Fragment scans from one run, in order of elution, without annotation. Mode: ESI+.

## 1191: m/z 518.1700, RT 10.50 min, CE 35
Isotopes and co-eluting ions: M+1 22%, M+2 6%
BEGIN PEAKS
'162.035': 100
'372.269': 6
'381.997': 5
'389.138': 6
'437.416': 5
'452.088': 4
'471.834': 16
'487.143': 5
'506.814': 7
END PEAKS

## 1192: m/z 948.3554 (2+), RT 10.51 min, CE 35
BEGIN PEAKS
'802.393': 76
'807.672': 25
'882.017': 26
'1706.661': 30
'1800.276': 100
'1814.480': 34
'1831.382': 99
'1841.911': 46
'1856.224': 30
'1868.058': 32
'1878.433': 26
'1890.911': 30
'1894.478': 26
'1896.527': 41
END PEAKS

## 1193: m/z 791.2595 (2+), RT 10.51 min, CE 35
BEGIN PEAKS
'356.615': 32
'509.931': 15
'518.851': 37
'548.331': 100
'639.147': 30
'680.905': 41
'689.872': 32
'690.535': 15
'710.519': 87
'712.355': 14
'1096.384': 47
'1396.544': 56
'1489.726': 16
'1541.774': 40
END PEAKS

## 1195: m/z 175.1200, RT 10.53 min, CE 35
BEGIN PEAKS
'59.906': 21
'111.971': 7
'115.898': 48
'130.055': 34
'157.016': 100
'158.065': 98
END PEAKS

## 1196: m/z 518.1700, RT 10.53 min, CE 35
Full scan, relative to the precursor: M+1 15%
BEGIN PEAKS
'162.062': 100
'371.195': 6
'372.219': 6
'382.006': 20
'434.161': 6
'449.923': 12
'472.208': 18
'487.190': 4
'499.689': 8
END PEAKS

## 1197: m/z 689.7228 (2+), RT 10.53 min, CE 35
BEGIN PEAKS
'284.776': 14
'365.726': 26
'446.630': 22
'447.387': 17
'509.311': 24
'527.789': 33
'569.179': 23
'588.643': 38
'599.528': 24
'608.929': 100
'680.774': 15
'731.268': 26
'892.540': 21
'893.338': 15
END PEAKS

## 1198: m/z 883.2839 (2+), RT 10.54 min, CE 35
BEGIN PEAKS
'746.689': 11
'772.970': 30
'782.240': 35
'802.835': 68
'832.771': 49
'833.763': 23
'874.604': 55
'1522.633': 37
'1523.571': 23
'1622.716': 12
'1653.618': 11
'1722.434': 12
'1743.542': 68
'1744.589': 100
END PEAKS

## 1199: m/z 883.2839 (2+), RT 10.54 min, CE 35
BEGIN PEAKS
'773.126': 76
'773.940': 12
'781.887': 14
'802.755': 79
'803.602': 15
'833.036': 43
'874.326': 79
'875.079': 46
'1522.571': 23
'1523.707': 15
'1725.940': 13
'1743.663': 100
'1744.703': 65
'1745.807': 39
END PEAKS

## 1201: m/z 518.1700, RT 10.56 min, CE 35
BEGIN PEAKS
'162.109': 100
'264.979': 13
'302.148': 5
'324.221': 26
'338.037': 5
'381.927': 53
'434.027': 15
'449.992': 34
'472.089': 50
'474.534': 20
END PEAKS

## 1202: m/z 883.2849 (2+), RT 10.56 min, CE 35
BEGIN PEAKS
'730.556': 17
'746.500': 28
'772.819': 27
'773.452': 27
'802.212': 14
'802.944': 29
'814.768': 17
'836.791': 17
'874.504': 26
'1522.590': 14
'1523.476': 15
'1524.373': 19
'1743.744': 100
'1744.757': 77
END PEAKS

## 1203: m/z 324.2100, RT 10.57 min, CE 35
BEGIN PEAKS
'268.142': 100
END PEAKS

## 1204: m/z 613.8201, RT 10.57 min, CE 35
BEGIN PEAKS
'371.055': 20
'430.871': 16
'449.506': 24
'450.989': 33
'475.155': 21
'476.978': 79
'529.039': 84
'538.340': 19
'545.021': 67
'545.907': 48
'567.239': 100
'568.263': 55
'589.943': 18
'595.650': 16
END PEAKS

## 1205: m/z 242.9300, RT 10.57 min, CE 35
BEGIN PEAKS
'106.856': 19
'174.900': 100
'225.125': 32
END PEAKS

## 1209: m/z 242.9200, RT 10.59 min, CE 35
BEGIN PEAKS
'174.809': 100
'225.085': 13
END PEAKS

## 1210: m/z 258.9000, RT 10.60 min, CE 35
BEGIN PEAKS
'190.840': 100
END PEAKS

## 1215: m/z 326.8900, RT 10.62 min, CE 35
BEGIN PEAKS
'190.902': 26
'242.936': 18
'258.826': 100
'280.223': 5
'308.126': 25
END PEAKS

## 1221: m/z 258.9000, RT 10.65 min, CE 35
BEGIN PEAKS
'122.874': 68
'190.885': 100
END PEAKS

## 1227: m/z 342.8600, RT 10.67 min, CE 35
BEGIN PEAKS
'164.867': 5
'200.119': 6
'207.046': 26
'258.817': 76
'274.763': 100
'324.185': 59
'325.223': 9
END PEAKS

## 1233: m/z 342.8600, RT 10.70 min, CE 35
BEGIN PEAKS
'207.038': 14
'252.142': 4
'258.814': 91
'274.779': 100
'324.122': 73
'325.172': 8
END PEAKS

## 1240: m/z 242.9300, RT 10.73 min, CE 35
BEGIN PEAKS
'106.877': 16
'174.860': 100
END PEAKS

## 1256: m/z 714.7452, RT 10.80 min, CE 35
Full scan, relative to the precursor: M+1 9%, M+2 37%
BEGIN PEAKS
'410.688': 11
'426.818': 12
'478.707': 33
'494.677': 44
'546.679': 15
'562.077': 11
'562.710': 75
'578.161': 25
'578.821': 33
'629.954': 24
'630.599': 100
'645.934': 12
'646.616': 23
'667.972': 18
END PEAKS

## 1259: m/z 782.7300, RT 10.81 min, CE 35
BEGIN PEAKS
'613.701': 8
'627.752': 11
'630.161': 6
'631.022': 4
'645.927': 5
'696.708': 5
'698.583': 100
'710.363': 6
'713.958': 17
'714.832': 6
'722.690': 8
'735.472': 12
'764.185': 11
END PEAKS

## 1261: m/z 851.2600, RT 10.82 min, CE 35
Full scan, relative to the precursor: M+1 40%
BEGIN PEAKS
'527.337': 12
'689.329': 100
'766.452': 6
END PEAKS

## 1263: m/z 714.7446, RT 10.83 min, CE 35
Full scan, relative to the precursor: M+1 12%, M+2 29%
BEGIN PEAKS
'410.780': 13
'426.658': 14
'478.792': 39
'488.746': 9
'494.824': 37
'546.768': 10
'562.655': 100
'578.133': 28
'578.766': 34
'627.942': 11
'630.080': 60
'630.697': 88
'645.833': 16
'646.563': 34
END PEAKS

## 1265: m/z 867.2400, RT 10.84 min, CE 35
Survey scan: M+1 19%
BEGIN PEAKS
'705.301': 100
'782.470': 11
END PEAKS

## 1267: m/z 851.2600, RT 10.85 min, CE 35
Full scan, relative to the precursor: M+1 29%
BEGIN PEAKS
'689.403': 100
'698.656': 6
'766.692': 7
END PEAKS

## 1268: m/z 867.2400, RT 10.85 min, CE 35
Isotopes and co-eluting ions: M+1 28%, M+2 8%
BEGIN PEAKS
'705.259': 100
'714.528': 5
'782.616': 7
END PEAKS

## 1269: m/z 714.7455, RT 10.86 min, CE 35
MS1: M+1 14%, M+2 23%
BEGIN PEAKS
'410.697': 13
'478.678': 39
'488.778': 20
'494.720': 44
'546.675': 24
'562.206': 11
'562.824': 99
'577.969': 16
'578.634': 43
'627.926': 10
'630.000': 28
'630.683': 100
'646.014': 18
'646.724': 29
END PEAKS

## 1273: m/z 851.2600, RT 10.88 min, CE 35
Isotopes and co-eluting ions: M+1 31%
BEGIN PEAKS
'689.347': 100
END PEAKS

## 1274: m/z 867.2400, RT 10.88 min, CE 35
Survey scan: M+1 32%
BEGIN PEAKS
'705.339': 100
'714.492': 6
'782.472': 12
END PEAKS

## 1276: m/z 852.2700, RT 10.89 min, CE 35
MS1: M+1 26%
BEGIN PEAKS
'689.285': 100
'690.295': 34
END PEAKS

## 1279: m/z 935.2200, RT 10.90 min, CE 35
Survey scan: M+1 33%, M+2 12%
BEGIN PEAKS
'630.657': 12
'646.616': 27
'698.511': 32
'708.640': 23
'714.435': 29
'730.642': 9
'766.308': 16
'782.450': 90
'798.456': 36
'841.400': 10
'848.847': 8
'850.491': 100
'866.485': 33
'912.201': 10
END PEAKS

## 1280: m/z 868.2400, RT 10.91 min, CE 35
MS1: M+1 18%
BEGIN PEAKS
'705.272': 100
'706.323': 44
END PEAKS

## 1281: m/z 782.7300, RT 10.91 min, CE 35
BEGIN PEAKS
'411.228': 33
'546.684': 19
'582.917': 18
'601.223': 14
'614.707': 44
'630.659': 27
'647.241': 16
'655.016': 20
'689.022': 15
'695.545': 15
'698.664': 100
'714.927': 40
'719.430': 21
'764.149': 38
END PEAKS

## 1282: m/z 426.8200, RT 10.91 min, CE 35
BEGIN PEAKS
'206.965': 6
'251.037': 10
'253.105': 7
'258.791': 6
'274.053': 6
'274.782': 100
'290.815': 50
'306.940': 11
'341.850': 6
'342.779': 24
'345.249': 100
'358.257': 37
'358.997': 31
'366.843': 28
END PEAKS

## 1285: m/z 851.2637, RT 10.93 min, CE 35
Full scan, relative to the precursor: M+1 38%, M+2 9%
BEGIN PEAKS
'689.308': 100
'690.377': 38
END PEAKS

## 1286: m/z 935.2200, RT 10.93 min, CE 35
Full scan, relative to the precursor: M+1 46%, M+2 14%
BEGIN PEAKS
'495.043': 14
'546.677': 9
'630.748': 6
'698.726': 29
'708.698': 17
'714.655': 46
'766.836': 33
'782.551': 62
'796.671': 6
'798.734': 20
'850.374': 100
'851.166': 10
'866.573': 20
'888.926': 14
END PEAKS

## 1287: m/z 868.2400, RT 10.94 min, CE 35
BEGIN PEAKS
'705.228': 100
'706.337': 42
END PEAKS

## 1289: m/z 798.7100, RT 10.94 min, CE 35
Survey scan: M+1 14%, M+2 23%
BEGIN PEAKS
'478.821': 11
'494.718': 52
'510.274': 15
'510.891': 15
'562.618': 29
'572.885': 10
'578.804': 8
'630.488': 43
'646.014': 10
'646.754': 65
'661.896': 10
'714.438': 100
'730.528': 15
'752.373': 8
END PEAKS

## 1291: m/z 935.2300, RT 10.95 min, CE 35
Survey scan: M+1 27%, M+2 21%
BEGIN PEAKS
'652.675': 50
'653.679': 17
'679.272': 11
'681.500': 16
'704.866': 12
'713.110': 14
'766.870': 25
'767.988': 29
'782.478': 16
'825.145': 12
'850.697': 100
'858.269': 13
'867.116': 14
'912.023': 11
END PEAKS

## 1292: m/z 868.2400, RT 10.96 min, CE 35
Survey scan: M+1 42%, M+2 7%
BEGIN PEAKS
'705.307': 100
'706.243': 51
END PEAKS

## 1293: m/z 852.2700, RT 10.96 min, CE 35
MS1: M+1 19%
BEGIN PEAKS
'689.314': 100
'690.297': 41
END PEAKS

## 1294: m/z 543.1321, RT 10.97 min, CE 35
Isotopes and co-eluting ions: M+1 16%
BEGIN PEAKS
'290.732': 7
'458.658': 100
'482.664': 8
'526.315': 6
END PEAKS

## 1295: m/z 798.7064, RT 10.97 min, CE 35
BEGIN PEAKS
'459.314': 8
'572.916': 32
'630.867': 15
'645.941': 67
'714.112': 100
'714.843': 75
'719.379': 19
'731.263': 32
END PEAKS

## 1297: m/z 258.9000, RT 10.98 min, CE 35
BEGIN PEAKS
'122.782': 61
'190.869': 100
END PEAKS

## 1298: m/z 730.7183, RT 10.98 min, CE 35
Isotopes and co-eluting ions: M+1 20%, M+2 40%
BEGIN PEAKS
'478.030': 5
'494.533': 12
'510.624': 5
'562.141': 7
'562.790': 30
'578.033': 49
'578.834': 20
'594.168': 17
'632.255': 5
'643.974': 37
'645.897': 100
'646.791': 31
'661.998': 15
'684.003': 17
END PEAKS

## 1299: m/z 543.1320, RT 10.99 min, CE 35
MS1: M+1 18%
BEGIN PEAKS
'290.820': 14
'374.850': 7
'458.014': 4
'458.660': 100
'482.843': 6
END PEAKS

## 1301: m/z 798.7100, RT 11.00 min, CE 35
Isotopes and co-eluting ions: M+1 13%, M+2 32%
BEGIN PEAKS
'479.022': 10
'494.697': 39
'562.561': 26
'578.607': 15
'630.340': 33
'630.955': 17
'646.143': 31
'646.765': 67
'661.659': 12
'662.537': 20
'713.666': 18
'714.541': 100
'730.571': 15
'781.293': 8
END PEAKS

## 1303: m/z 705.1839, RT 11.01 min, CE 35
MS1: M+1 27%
BEGIN PEAKS
'543.215': 100
END PEAKS

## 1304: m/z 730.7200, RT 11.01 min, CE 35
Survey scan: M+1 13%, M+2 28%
BEGIN PEAKS
'426.653': 9
'494.711': 38
'562.722': 23
'578.632': 62
'593.927': 4
'594.622': 5
'646.498': 100
'662.036': 5
'662.774': 8
'684.672': 7
END PEAKS

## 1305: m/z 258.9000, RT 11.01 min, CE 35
BEGIN PEAKS
'122.806': 62
'190.872': 100
END PEAKS

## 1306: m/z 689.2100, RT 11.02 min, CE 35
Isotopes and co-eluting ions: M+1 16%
BEGIN PEAKS
'527.318': 100
END PEAKS

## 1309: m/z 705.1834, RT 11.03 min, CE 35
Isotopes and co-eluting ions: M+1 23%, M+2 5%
BEGIN PEAKS
'543.224': 100
END PEAKS

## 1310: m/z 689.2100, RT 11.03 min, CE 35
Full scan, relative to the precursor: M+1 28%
BEGIN PEAKS
'527.255': 100
END PEAKS

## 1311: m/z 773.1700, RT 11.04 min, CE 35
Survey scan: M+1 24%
BEGIN PEAKS
'377.063': 23
'423.511': 18
'606.240': 49
'687.272': 100
'688.881': 30
'705.067': 18
'727.226': 72
'737.071': 64
END PEAKS

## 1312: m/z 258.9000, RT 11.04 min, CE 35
BEGIN PEAKS
'122.863': 82
'190.789': 100
END PEAKS

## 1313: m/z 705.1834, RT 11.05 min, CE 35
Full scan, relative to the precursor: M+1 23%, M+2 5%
BEGIN PEAKS
'543.225': 100
'544.147': 19
END PEAKS

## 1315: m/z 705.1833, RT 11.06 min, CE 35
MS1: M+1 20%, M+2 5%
BEGIN PEAKS
'543.204': 100
END PEAKS

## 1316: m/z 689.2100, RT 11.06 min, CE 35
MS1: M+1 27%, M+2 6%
BEGIN PEAKS
'527.268': 100
END PEAKS

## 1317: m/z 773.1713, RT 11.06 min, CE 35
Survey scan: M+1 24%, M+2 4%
BEGIN PEAKS
'501.137': 100
'550.706': 96
'554.416': 45
'611.242': 22
'683.054': 24
'689.226': 39
'701.622': 34
'705.262': 50
'755.001': 42
END PEAKS

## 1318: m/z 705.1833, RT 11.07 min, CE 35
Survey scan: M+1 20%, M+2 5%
BEGIN PEAKS
'543.182': 100
'544.254': 19
END PEAKS

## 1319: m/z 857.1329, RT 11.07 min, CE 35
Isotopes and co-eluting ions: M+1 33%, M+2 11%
BEGIN PEAKS
'410.876': 9
'484.435': 16
'552.497': 30
'566.489': 40
'575.101': 34
'631.609': 52
'635.424': 21
'688.808': 49
'720.417': 9
'771.337': 40
'773.135': 100
'789.231': 44
END PEAKS

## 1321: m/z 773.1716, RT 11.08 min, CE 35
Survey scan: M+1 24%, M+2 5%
BEGIN PEAKS
'344.889': 36
'469.022': 16
'517.086': 40
'689.260': 100
'705.003': 25
END PEAKS

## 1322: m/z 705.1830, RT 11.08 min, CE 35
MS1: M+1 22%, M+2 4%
BEGIN PEAKS
'543.179': 100
'544.189': 19
END PEAKS

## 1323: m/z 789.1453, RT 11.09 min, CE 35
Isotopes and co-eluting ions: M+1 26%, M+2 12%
BEGIN PEAKS
'705.291': 33
'743.257': 100
END PEAKS

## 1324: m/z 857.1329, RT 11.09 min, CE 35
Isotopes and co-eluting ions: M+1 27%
BEGIN PEAKS
'515.085': 16
'572.471': 10
'575.080': 93
'653.267': 42
'689.462': 100
'694.370': 32
'715.710': 32
'771.070': 19
'772.755': 33
'813.336': 18
'821.285': 29
'838.509': 33
END PEAKS

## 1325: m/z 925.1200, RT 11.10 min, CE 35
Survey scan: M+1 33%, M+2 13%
BEGIN PEAKS
'447.267': 40
'576.312': 20
'586.054': 36
'641.217': 47
'643.085': 100
'657.588': 26
'721.217': 36
'728.420': 15
'752.271': 40
'769.139': 15
'839.372': 28
'840.769': 61
'853.036': 45
'879.378': 30
END PEAKS

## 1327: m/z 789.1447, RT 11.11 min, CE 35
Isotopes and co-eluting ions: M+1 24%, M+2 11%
BEGIN PEAKS
'467.301': 11
'507.211': 38
'566.929': 40
'617.969': 40
'652.974': 42
'669.305': 100
'705.122': 75
'716.901': 44
'720.981': 25
'743.333': 97
END PEAKS

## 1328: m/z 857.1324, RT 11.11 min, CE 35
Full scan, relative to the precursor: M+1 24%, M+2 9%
BEGIN PEAKS
'484.826': 20
'487.355': 9
'491.387': 20
'574.888': 100
'593.158': 11
'623.845': 5
'634.154': 12
'676.789': 12
'688.962': 16
'695.168': 7
'736.119': 6
'737.261': 8
'796.546': 12
END PEAKS

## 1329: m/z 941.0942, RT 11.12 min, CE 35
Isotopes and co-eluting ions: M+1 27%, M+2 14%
BEGIN PEAKS
'635.770': 28
'657.723': 35
'659.275': 93
'689.225': 9
'727.611': 50
'728.293': 43
'729.509': 94
'743.540': 50
'744.291': 55
'745.354': 100
'781.762': 31
'830.897': 27
'855.440': 23
'857.387': 87
END PEAKS

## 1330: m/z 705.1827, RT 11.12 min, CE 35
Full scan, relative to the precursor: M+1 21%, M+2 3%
BEGIN PEAKS
'543.225': 36
'544.217': 100
'545.235': 80
END PEAKS

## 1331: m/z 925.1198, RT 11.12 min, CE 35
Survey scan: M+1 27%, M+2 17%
BEGIN PEAKS
'330.754': 46
'430.039': 23
'618.811': 96
'641.821': 36
'642.936': 100
'712.020': 83
'725.062': 20
'728.298': 96
'729.219': 53
'766.088': 32
'784.686': 38
'804.777': 42
'838.898': 18
'880.511': 51
END PEAKS

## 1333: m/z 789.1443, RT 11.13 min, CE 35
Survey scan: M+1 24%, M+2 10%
BEGIN PEAKS
'506.937': 75
'609.150': 32
'669.142': 12
'717.207': 21
'721.050': 100
'785.672': 16
END PEAKS

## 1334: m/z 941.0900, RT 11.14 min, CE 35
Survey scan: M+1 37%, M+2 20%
BEGIN PEAKS
'659.060': 34
'689.293': 21
'717.290': 14
'727.385': 20
'728.368': 75
'729.354': 40
'743.098': 11
'744.181': 40
'745.286': 49
'849.017': 29
'854.985': 23
'856.112': 37
'857.162': 100
'894.969': 56
END PEAKS

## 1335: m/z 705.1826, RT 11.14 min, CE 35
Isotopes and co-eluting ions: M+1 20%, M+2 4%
BEGIN PEAKS
'543.286': 44
'544.237': 100
'545.290': 77
END PEAKS

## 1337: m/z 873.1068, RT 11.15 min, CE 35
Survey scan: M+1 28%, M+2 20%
BEGIN PEAKS
'589.069': 6
'590.117': 16
'591.100': 47
'682.553': 6
'689.284': 12
'691.420': 6
'704.383': 7
'710.080': 5
'753.187': 18
'787.222': 10
'789.090': 100
'805.166': 15
'812.629': 5
'827.113': 46
END PEAKS

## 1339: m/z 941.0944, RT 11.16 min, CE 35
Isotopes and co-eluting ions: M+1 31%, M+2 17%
BEGIN PEAKS
'689.284': 44
'727.892': 16
'729.354': 6
'743.984': 38
'745.043': 8
'789.310': 11
'845.210': 24
'872.983': 15
'894.951': 100
END PEAKS

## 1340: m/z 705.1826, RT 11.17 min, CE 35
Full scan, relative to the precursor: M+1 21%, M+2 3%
BEGIN PEAKS
'543.304': 47
'544.251': 100
'545.222': 98
END PEAKS

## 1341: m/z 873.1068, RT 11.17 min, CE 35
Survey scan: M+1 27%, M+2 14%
BEGIN PEAKS
'353.368': 5
'387.200': 13
'548.643': 6
'588.856': 11
'589.878': 22
'590.887': 99
'620.962': 15
'652.767': 22
'752.791': 20
'786.035': 10
'787.330': 69
'788.180': 23
'789.194': 100
'826.957': 56
END PEAKS

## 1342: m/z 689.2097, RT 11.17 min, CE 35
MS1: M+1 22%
BEGIN PEAKS
'527.226': 100
'528.233': 28
END PEAKS

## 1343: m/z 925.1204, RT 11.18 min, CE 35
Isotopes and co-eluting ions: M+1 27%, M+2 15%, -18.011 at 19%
BEGIN PEAKS
'507.366': 32
'643.112': 51
'711.009': 13
'720.774': 62
'728.232': 52
'729.386': 100
'783.953': 65
'786.869': 35
'803.757': 73
'840.971': 39
'857.351': 10
'867.099': 16
'883.014': 28
'887.362': 19
END PEAKS

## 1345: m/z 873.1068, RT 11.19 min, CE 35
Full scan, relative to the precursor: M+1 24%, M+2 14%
BEGIN PEAKS
'590.034': 27
'591.031': 52
'621.302': 14
'704.865': 23
'730.896': 23
'752.161': 27
'753.012': 23
'787.139': 100
'788.056': 80
'789.232': 80
'803.592': 22
'804.698': 45
'812.607': 14
'826.880': 84
END PEAKS

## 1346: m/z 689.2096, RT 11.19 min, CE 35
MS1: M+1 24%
BEGIN PEAKS
'527.255': 100
'528.218': 24
END PEAKS

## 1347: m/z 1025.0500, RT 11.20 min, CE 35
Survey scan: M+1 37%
BEGIN PEAKS
'700.996': 41
'718.144': 23
'760.609': 61
'815.056': 23
'825.176': 23
'844.849': 63
'860.977': 28
'863.034': 100
'883.979': 22
'905.020': 57
'938.892': 22
'940.350': 30
'965.212': 29
'978.928': 32
END PEAKS

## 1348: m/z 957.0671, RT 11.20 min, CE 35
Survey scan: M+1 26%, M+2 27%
BEGIN PEAKS
'674.868': 13
'689.368': 68
'744.147': 20
'745.232': 38
'765.105': 9
'816.080': 11
'827.010': 11
'864.477': 7
'865.157': 100
'870.933': 15
'872.103': 20
'873.053': 26
'882.192': 9
'910.860': 97
END PEAKS

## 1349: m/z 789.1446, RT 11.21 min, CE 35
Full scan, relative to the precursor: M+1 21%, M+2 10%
BEGIN PEAKS
'705.077': 4
'706.309': 28
'743.175': 7
'744.284': 100
END PEAKS

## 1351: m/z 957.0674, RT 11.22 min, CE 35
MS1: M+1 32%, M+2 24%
BEGIN PEAKS
'513.214': 7
'675.044': 40
'689.289': 55
'743.238': 13
'744.262': 28
'745.202': 38
'775.663': 8
'790.538': 6
'826.987': 8
'865.077': 56
'871.168': 9
'872.151': 12
'873.169': 41
'910.932': 100
END PEAKS

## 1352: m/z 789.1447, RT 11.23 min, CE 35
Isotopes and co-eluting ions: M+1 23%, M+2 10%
BEGIN PEAKS
'457.705': 21
'508.202': 6
'705.493': 7
'706.376': 14
'743.697': 38
'744.396': 100
END PEAKS

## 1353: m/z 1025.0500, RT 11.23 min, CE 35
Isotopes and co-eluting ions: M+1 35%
BEGIN PEAKS
'462.292': 25
'486.776': 100
'520.943': 20
'567.146': 16
'581.321': 44
'703.006': 20
'732.960': 23
'773.046': 21
'783.324': 48
'785.122': 34
'802.820': 37
'845.080': 22
'883.756': 25
'940.828': 29
END PEAKS

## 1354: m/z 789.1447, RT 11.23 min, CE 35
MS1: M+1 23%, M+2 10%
BEGIN PEAKS
'568.335': 51
'703.464': 100
'706.897': 18
END PEAKS

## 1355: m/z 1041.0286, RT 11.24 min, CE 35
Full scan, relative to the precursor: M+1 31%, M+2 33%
BEGIN PEAKS
'576.774': 15
'638.823': 100
'759.202': 66
'788.840': 21
END PEAKS

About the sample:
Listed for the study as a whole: food metagenome, blank sample
Acquired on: LTQ-FT (Thermo Fisher Scientific)
Sample: organism: food metagenome; food: Tofu
Title: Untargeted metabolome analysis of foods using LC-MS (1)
